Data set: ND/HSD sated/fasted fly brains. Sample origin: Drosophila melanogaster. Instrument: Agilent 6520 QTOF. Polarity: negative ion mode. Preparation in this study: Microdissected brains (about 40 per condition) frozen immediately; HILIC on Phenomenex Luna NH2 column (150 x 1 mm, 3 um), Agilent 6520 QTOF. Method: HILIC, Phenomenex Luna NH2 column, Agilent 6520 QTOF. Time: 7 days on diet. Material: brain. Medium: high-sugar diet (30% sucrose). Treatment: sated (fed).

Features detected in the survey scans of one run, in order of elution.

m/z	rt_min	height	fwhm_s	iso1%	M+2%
539.519	2.06	8.0e2	17	-	-
301.162	2.06	7.4e2	12	-	-
616.514	2.06	7.4e2	23	-	-
545.455	2.06	7.3e2	29	-	-
334.309	2.06	6.9e2	20	-	-
699.485	2.07	2.1e3	38	-	-
593.579	2.07	1.4e3	24	-	-
830.597	2.07	9.1e2	17	-	-
507.487	2.07	9.0e2	24	-	-
675.501	2.07	7.3e2	22	-	-
757.558	2.07	7.2e2	32	-	-
60.018	2.07	6.5e2	16	-	-
219.175	2.09	2.1e3	29	-	-
199.169	2.09	1.8e3	36	-	-
224.029	2.09	1.4e3	49	-	-
277.224	2.09	1.4e3	21	-	-
247.044	2.09	1.3e3	22	-	-
98.952	2.09	1.3e3	25	-	-
653.591	2.09	1.3e3	24	-	-
725.508	2.09	1.2e3	36	-	-
91.022	2.09	1.1e3	30	-	-
534.488	2.09	1.1e3	18	-	-
838.558	2.09	1.1e3	15	-	-
447.129	2.09	8.9e2	12	-	-
784.578	2.09	8.0e2	17	-	-
315.267	2.09	7.7e2	9	-	-
596.329	2.09	7.5e2	7	-	-
205.289	2.09	7.3e2	31	-	-
762.534	2.09	7.2e2	8	-	-
355.165	2.11	1.4e3	12	-	-
342.254	2.11	9.8e2	9	-	-
715.412	2.11	9.0e2	6	-	-
303.201	2.11	7.2e2	21	-	-
580.528	2.11	7.2e2	22	-	-
538.517	2.12	1.9e3	19	-	-
529.461	2.12	1.8e3	19	35	-
515.355	2.12	1.3e3	28	-	-
711.305	2.12	1.2e3	23	-	-
310.304	2.12	1.1e3	10	-	-
374.290	2.12	1.1e3	16	-	-
715.419	2.12	8.8e2	10	-	-
359.243	2.12	8.5e2	14	-	-
382.242	2.12	8.3e2	7	-	-
768.537	2.12	8.0e2	15	-	-
386.183	2.12	7.6e2	9	-	-
806.575	2.12	7.4e2	17	-	-
858.586	2.12	6.8e2	17	-	-
364.357	2.12	6.4e2	17	-	-
439.314	2.12	6.3e2	16	-	-
299.030	2.14	1.5e3	30	34	-
225.023	2.14	1.4e3	6	-	-
138.941	2.14	1.2e3	37	-	-
723.495	2.14	1.2e3	30	-	-
654.586	2.14	1.1e3	7	-	-
577.564	2.14	1.0e3	22	-	-
806.563	2.14	9.5e2	18	-	-
813.547	2.14	8.0e2	23	-	-
298.259	2.16	2.1e3	28	-	-
297.047	2.16	2.1e3	42	-	-
370.259	2.16	1.5e3	35	-	-
758.567	2.16	1.4e3	25	43	-
225.185	2.16	1.2e3	19	-	-
431.143	2.16	1.1e3	7	-	-
324.232	2.16	1.1e3	16	-	-
269.032	2.16	8.7e2	26	-	-
362.208	2.16	8.3e2	18	-	-
745.564	2.16	7.6e2	9	-	-
701.510	2.16	7.4e2	30	-	-
594.572	2.16	7.1e2	11	-	-
696.464	2.16	7.1e2	8	-	-
631.558	2.16	7.0e2	16	-	-
700.497	2.17	1.4e3	18	-	-
756.556	2.17	1.4e3	33	-	-
834.585	2.17	1.0e3	23	59	-
313.254	2.17	1.0e3	23	-	-
425.337	2.17	9.8e2	8	-	-
267.108	2.17	9.4e2	9	-	-
416.304	2.17	9.3e2	22	-	-
367.339	2.17	9.2e2	25	-	-
804.571	2.17	8.6e2	17	-	-
371.068	2.17	8.6e2	23	-	-
782.563	2.17	7.6e2	38	-	-
568.498	2.17	7.0e2	11	-	-
530.464	2.17	6.8e2	16	-	-
293.172	2.17	6.4e2	32	-	-
385.179	2.19	2.0e3	41	-	-
314.269	2.19	2.0e3	31	-	-
585.511	2.19	1.1e3	28	-	-
302.283	2.19	1.1e3	33	-	-
346.220	2.19	9.9e2	16	-	-
379.221	2.19	9.8e2	15	-	-
402.308	2.19	8.6e2	26	-	-
375.207	2.19	8.5e2	8	-	-
361.254	2.19	7.4e2	13	-	-
852.528	2.19	6.8e2	14	-	-
577.337	2.19	6.7e2	30	-	-
167.034	2.19	6.5e2	12	-	-
377.219	2.21	2.1e3	29	-	-
149.008	2.21	1.5e3	30	-	-
253.035	2.21	1.3e3	35	-	-
373.047	2.21	1.1e3	33	-	-
193.048	2.21	9.8e2	10	-	-
754.544	2.21	9.3e2	11	-	-
734.406	2.21	7.7e2	9	-	-
590.482	2.21	7.1e2	6	-	-
856.571	2.21	6.8e2	12	-	-
333.230	2.21	6.4e2	23	-	-
391.202	2.22	1.3e3	26	-	-
833.584	2.22	6.9e2	18	-	-
290.212	2.24	1.6e3	36	-	-
308.222	2.24	1.1e3	24	-	-
170.118	2.24	9.8e2	30	-	-
373.281	2.24	7.6e2	9	-	-
249.034	2.24	7.2e2	4	-	-
188.936	2.24	7.1e2	12	-	-
310.301	2.26	1.1e3	12	-	-
247.049	2.26	1.0e3	8	-	-
395.218	2.26	8.9e2	22	-	-
446.202	2.26	8.0e2	25	-	-
350.302	2.26	7.9e2	30	-	-
293.178	2.26	6.5e2	11	-	-
277.220	2.27	1.0e3	12	-	-
374.284	2.27	1.0e3	20	-	-
1030.009	2.27	8.2e2	34	-	-
291.220	2.27	7.6e2	7	-	-
355.259	2.29	1.6e3	6	-	-
134.973	2.29	1.1e3	13	-	-
375.200	2.29	7.2e2	7	-	-
114.925	2.29	6.6e2	18	-	-
654.584	2.31	9.9e2	4	-	-
373.263	2.31	8.0e2	10	-	-
241.216	2.32	6.8e2	18	-	-
237.100	2.37	1.0e3	18	-	-
348.227	2.41	1.7e3	30	-	-
330.222	2.41	1.3e3	18	-	-
377.224	2.41	1.2e3	11	-	-
843.574	2.41	1.0e3	11	-	-
333.138	2.41	6.6e2	7	-	-
112.985	2.41	6.6e2	18	-	-
332.233	2.42	1.7e3	31	-	-
350.239	2.42	1.4e3	29	-	-
364.225	2.42	1.2e3	27	-	-
346.212	2.42	1.1e3	8	-	-
845.581	2.42	1.1e3	10	-	-
363.229	2.42	9.8e2	26	-	-
375.208	2.42	9.4e2	9	-	-
277.226	2.42	8.3e2	8	-	-
379.219	2.42	7.3e2	6	-	-
391.199	2.44	1.5e3	11	-	-
237.097	2.44	1.4e3	8	-	-
393.219	2.44	1.3e3	13	-	-
168.963	2.44	1.3e3	24	-	-
258.921	2.44	1.2e3	12	-	-
346.219	2.44	9.9e2	10	-	-
247.045	2.44	8.9e2	5	-	-
352.240	2.44	8.3e2	22	-	-
284.271	2.44	7.0e2	8	-	-
365.236	2.44	6.6e2	9	-	-
348.230	2.46	1.8e3	26	-	-
328.246	2.46	1.5e3	7	-	-
366.233	2.46	8.7e2	8	-	-
167.024	2.46	6.8e2	7	-	-
256.236	2.46	6.7e2	41	-	-
1042.040	2.46	6.7e2	39	-	-
149.004	2.47	1.0e3	6	-	-
208.070	2.47	9.0e2	10	-	-
362.213	2.47	8.0e2	16	-	-
285.049	2.47	6.9e2	12	-	-
326.230	2.47	6.9e2	32	-	-
171.138	2.49	1.9e3	90	-	-
232.923	2.49	1.8e3	13	18	-
827.986	2.49	8.9e2	15	-	-
158.125	2.49	8.7e2	16	-	-
138.936	2.49	6.6e2	10	-	-
155.946	2.51	1.7e3	14	-	-
115.077	2.51	1.7e3	29	-	-
1031.980	2.51	9.5e2	20	-	-
1016.989	2.51	9.3e2	22	45	-
337.214	2.51	7.4e2	23	-	-
739.515	2.51	6.6e2	7	-	-
867.007	2.51	6.4e2	15	-	-
212.075	2.52	1.9e3	20	-	-
129.091	2.52	1.3e3	25	-	-
409.312	2.52	1.2e3	7	-	-
380.221	2.52	8.9e2	14	-	-
116.998	2.52	7.2e2	14	-	-
253.032	2.52	6.9e2	8	-	-
159.083	2.54	1.3e3	15	-	-
292.888	2.54	9.8e2	13	-	-
321.208	2.54	7.1e2	5	-	-
409.200	2.54	7.0e2	7	-	-
211.133	2.56	1.1e3	4	-	-
161.028	2.56	8.5e2	17	-	-
112.985	2.56	8.1e2	5	-	-
388.822	2.56	6.9e2	12	-	-
121.030	2.57	1.6e3	15	-	-
727.993	2.57	1.4e3	17	-	-
336.896	2.57	1.1e3	11	-	-
940.002	2.57	1.0e3	15	-	-
1010.024	2.57	8.5e2	17	-	-
